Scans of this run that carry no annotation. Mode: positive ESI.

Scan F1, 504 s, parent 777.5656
[777.5689, 999]  [776.0543, 10]  [775.4850, 21]
[775.3861, 17]  [756.5422, 15]  [618.4522, 12]
[453.3316, 10]  [343.1398, 10]  [337.1000, 10]
[333.2448, 10]  [316.1332, 10]  [227.0985, 10]
[184.0750, 29]  [169.0587, 16]

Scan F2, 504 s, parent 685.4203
[613.3579, 439]  [613.2972, 171]  [483.2188, 380]
[427.1605, 401]  [425.1465, 165]  [315.0344, 750]
[297.0219, 999]  [295.0063, 299]  [269.0281, 274]
[251.0128, 284]  [249.0023, 355]  [225.0357, 332]
[223.0244, 377]  [177.0171, 188]

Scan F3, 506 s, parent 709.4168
[709.4072, 999]  [707.4023, 996]  [707.2908, 92]
[707.1901, 116]  [706.5117, 92]  [521.3804, 97]
[486.3667, 78]  [365.1338, 150]  [337.1040, 83]
[262.1127, 89]  [261.1142, 85]  [255.0751, 82]
[233.1666, 92]  [227.1353, 148]

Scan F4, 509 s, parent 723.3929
[723.3897, 999]  [721.4697, 49]  [721.4231, 63]
[668.3320, 40]  [667.3167, 82]  [667.2808, 67]
[612.2245, 37]  [611.2601, 40]  [555.1974, 85]
[537.1819, 48]  [521.2740, 49]  [481.1356, 65]
[411.3551, 50]  [409.1550, 43]

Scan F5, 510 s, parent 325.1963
[325.1980, 999]  [323.1961, 118]  [323.1546, 150]
[309.2276, 35]  [307.2138, 133]  [267.1317, 193]
[213.1852, 69]  [211.0777, 81]  [173.1294, 153]
[159.1198, 130]

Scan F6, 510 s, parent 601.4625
[601.4612, 999]  [599.3945, 53]  [598.4934, 42]
[584.4665, 26]  [413.3536, 25]  [365.1206, 46]
[310.2401, 27]  [297.2520, 32]  [201.1568, 26]
[195.1348, 25]  [192.0940, 25]  [183.0981, 29]
[121.1047, 29]  [110.0799, 31]

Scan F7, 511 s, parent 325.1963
[325.1984, 999]  [323.2700, 75]  [321.0033, 55]
[307.2977, 114]  [307.2160, 100]  [307.1354, 61]
[291.2137, 131]  [286.0576, 179]  [268.1907, 112]
[173.1269, 88]  [173.0827, 110]  [139.1547, 106]

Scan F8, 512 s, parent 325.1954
[325.1951, 999]  [323.3065, 142]  [139.0280, 44]
[95.0829, 74]  [92.0499, 152]

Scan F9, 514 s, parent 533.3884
[531.3552, 999]  [531.2880, 727]  [530.4111, 567]
[500.3433, 641]  [477.3935, 555]  [469.3599, 876]
[282.2723, 617]  [281.2442, 567]  [279.1220, 579]
[278.1995, 740]  [235.1493, 530]  [176.1751, 777]
[163.0712, 863]  [149.0275, 715]

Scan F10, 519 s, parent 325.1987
[325.1963, 999]  [323.1880, 79]  [279.9111, 112]
[266.1569, 77]  [99.0461, 106]

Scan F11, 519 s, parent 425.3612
[425.3575, 999]  [423.3448, 245]  [423.2610, 221]
[409.3641, 275]  [405.3802, 199]  [293.0901, 204]
[285.1863, 152]  [239.1540, 171]  [237.0550, 195]
[218.1651, 251]  [217.1565, 193]  [180.9892, 475]
[159.0834, 186]  [113.0487, 206]

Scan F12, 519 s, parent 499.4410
[497.4280, 340]  [496.4138, 264]  [481.3964, 355]
[481.3624, 261]  [300.2450, 290]  [299.2652, 999]
[299.2411, 680]  [297.2405, 257]  [281.2493, 771]
[279.2238, 319]  [263.2346, 659]  [242.1986, 290]
[167.0850, 250]  [111.1195, 539]

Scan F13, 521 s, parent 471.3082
[471.3058, 999]  [469.3838, 84]  [451.3691, 24]
[429.3364, 19]  [413.3769, 27]  [270.1959, 29]
[219.1261, 29]  [213.1726, 32]  [190.0938, 25]
[183.2093, 37]  [151.1422, 25]  [143.0626, 20]
[139.0699, 26]  [83.0720, 36]

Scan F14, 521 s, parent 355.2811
[355.2777, 999]  [353.3917, 188]  [353.3134, 152]
[353.1758, 98]  [335.2110, 72]  [307.8995, 124]
[285.2967, 216]  [284.2864, 90]  [268.2746, 124]
[183.1942, 121]  [147.1197, 149]  [135.1181, 113]
[125.1302, 149]  [97.1036, 136]

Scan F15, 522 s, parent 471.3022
[471.2995, 999]  [469.3776, 104]  [398.3249, 64]
[344.3247, 60]  [330.2798, 51]  [243.0996, 66]
[232.1261, 54]  [215.0737, 67]  [168.1656, 49]
[157.1080, 51]  [147.1210, 66]  [112.0429, 61]
[109.1032, 87]  [95.0738, 58]

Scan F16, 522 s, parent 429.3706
[429.3674, 999]  [427.3377, 243]  [427.2486, 101]
[413.3495, 110]  [409.3439, 207]  [395.3624, 124]
[383.3630, 162]  [375.3212, 122]  [357.3002, 108]
[337.2497, 102]  [325.2412, 102]  [201.1719, 131]
[194.1050, 111]  [95.0821, 131]

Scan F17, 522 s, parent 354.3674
[352.1718, 506]  [321.2876, 791]  [284.2841, 895]
[260.2081, 687]  [255.2037, 571]  [222.0652, 532]
[191.0765, 817]  [163.1560, 519]  [141.1390, 895]
[127.1326, 713]  [111.0975, 999]  [98.9785, 869]

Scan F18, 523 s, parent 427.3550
[425.3766, 203]  [425.3486, 316]  [425.2846, 275]
[410.3421, 530]  [409.3429, 999]  [408.3636, 165]
[287.2640, 187]  [269.1815, 715]  [255.1721, 223]
[201.1633, 210]  [174.0965, 205]  [173.0961, 374]
[135.1159, 203]  [95.0848, 361]

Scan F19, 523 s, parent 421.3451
[421.3398, 999]  [311.1327, 571]  [237.0556, 508]
[217.1569, 936]  [199.0051, 297]  [191.1313, 325]
[185.1335, 360]  [184.1506, 297]  [180.9936, 440]
[180.9745, 777]  [171.1531, 405]  [162.9776, 394]
[161.1291, 462]  [109.1003, 474]

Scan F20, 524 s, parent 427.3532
[427.3493, 999]  [425.3441, 361]  [411.3664, 528]
[409.3474, 553]  [409.3057, 507]  [257.1925, 273]
[244.1848, 358]  [231.2151, 390]  [229.1759, 276]
[217.1919, 340]  [205.1971, 471]  [173.1002, 290]
[135.1177, 460]  [107.0831, 298]

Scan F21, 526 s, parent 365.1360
[365.1359, 999]  [363.3621, 19]  [263.2192, 23]
[243.0282, 20]  [184.0746, 17]  [179.1790, 19]
[166.1655, 21]  [163.1181, 16]  [159.1108, 30]
[125.1252, 21]  [113.1217, 19]  [112.1192, 19]
[97.9996, 16]  [93.0684, 19]

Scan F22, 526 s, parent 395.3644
[395.3633, 999]  [393.3306, 799]  [377.2000, 131]
[337.1006, 213]  [315.3122, 145]  [255.1944, 149]
[241.1929, 131]  [239.2258, 191]  [201.1603, 158]
[200.1525, 134]  [171.0276, 208]  [162.1395, 142]
[131.0754, 145]  [85.0988, 145]

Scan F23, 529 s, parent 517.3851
[514.3727, 182]  [497.4033, 201]  [388.2833, 236]
[317.2046, 194]  [267.1319, 244]  [261.0900, 190]
[236.1346, 352]  [234.1121, 410]  [233.1093, 999]
[207.1086, 205]  [190.0871, 178]  [187.1051, 209]
[114.0611, 190]  [97.0669, 356]

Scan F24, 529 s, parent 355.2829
[355.2796, 999]  [353.3672, 146]  [353.3232, 139]
[339.3311, 153]  [338.1762, 125]  [301.1288, 170]
[253.1616, 184]  [222.0338, 166]  [197.0884, 153]
[171.0833, 83]

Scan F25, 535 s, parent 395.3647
[393.3991, 456]  [393.3125, 496]  [309.3214, 417]
[267.2116, 440]  [267.1491, 433]  [211.2096, 409]
[199.1489, 999]  [186.1436, 433]  [175.1539, 393]
[173.1385, 723]  [159.1208, 975]  [145.0986, 417]
[139.1112, 401]  [123.1178, 464]

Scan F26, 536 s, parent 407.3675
[389.3367, 376]  [311.2165, 164]  [283.2323, 172]
[269.2161, 199]  [217.1873, 336]  [204.1785, 193]
[203.1860, 999]  [191.1800, 154]  [169.1919, 143]
[163.1460, 156]  [161.1314, 376]  [95.0831, 162]
[93.0704, 148]  [91.0606, 172]

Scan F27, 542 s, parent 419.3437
[417.1453, 190]  [394.4518, 174]  [335.2947, 167]
[276.1650, 163]  [239.1432, 163]  [231.1812, 201]
[209.1097, 128]  [206.0930, 190]  [202.1429, 155]
[155.1093, 143]  [153.0539, 999]  [153.0297, 201]
[141.0561, 314]  [137.1293, 259]

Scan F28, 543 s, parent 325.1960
[307.1888, 999]  [269.1403, 523]  [255.1171, 630]
[252.0930, 676]

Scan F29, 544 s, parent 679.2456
[677.4760, 205]  [677.4148, 113]  [585.4329, 116]
[422.2646, 118]  [399.1908, 125]  [375.2553, 121]
[366.1400, 371]  [366.1073, 136]  [365.1316, 999]
[361.2333, 123]  [337.0984, 643]  [241.1095, 138]
[232.1894, 108]  [183.1048, 125]

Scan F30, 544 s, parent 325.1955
[199.0026, 924]  [197.1288, 899]  [155.1458, 999]

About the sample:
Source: Homo sapiens
Instrument: maXis
Preparation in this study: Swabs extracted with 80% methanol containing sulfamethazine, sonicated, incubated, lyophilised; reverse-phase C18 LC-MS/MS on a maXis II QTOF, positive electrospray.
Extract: 80% methanol
Clinical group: deceased
Material: skin swab
Treatment: decomposition of donor body outdoors
Method: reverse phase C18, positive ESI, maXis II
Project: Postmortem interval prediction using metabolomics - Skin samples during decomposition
